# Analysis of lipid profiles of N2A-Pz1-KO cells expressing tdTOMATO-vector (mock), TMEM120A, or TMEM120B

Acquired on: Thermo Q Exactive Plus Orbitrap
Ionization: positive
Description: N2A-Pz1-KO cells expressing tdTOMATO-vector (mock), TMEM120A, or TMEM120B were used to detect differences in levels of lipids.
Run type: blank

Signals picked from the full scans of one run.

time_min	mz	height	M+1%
22.70	514.9297	1.6e4	30
22.70	335.9926	1.5e4	-
22.70	579.9637	1.8e4	-
22.71	358.9611	1.5e4	-
22.72	318.0253	3.6e4	28
22.73	416.9868	2.5e4	-
22.73	336.0358	1.6e4	-
22.74	614.9313	1.9e4	-
22.74	516.9509	1.5e4	-
22.75	432.9644	5.3e4	13
22.75	336.9904	1.7e4	-
22.75	736.9491	1.4e4	-
22.76	538.9454	3.9e4	15
22.76	532.9286	1.8e4	-
22.76	392.9493	1.5e4	-
22.77	475.0114	5.7e4	-
22.77	456.9422	4.8e4	-
22.77	572.9431	4.4e4	-
22.77	374.9387	2.8e4	-
22.77	497.9604	2.3e4	-
22.77	321.0151	2.0e4	-
22.77	620.9482	1.6e4	-
22.78	340.9713	1.4e4	-
23.64	342.9896	1.5e4	-
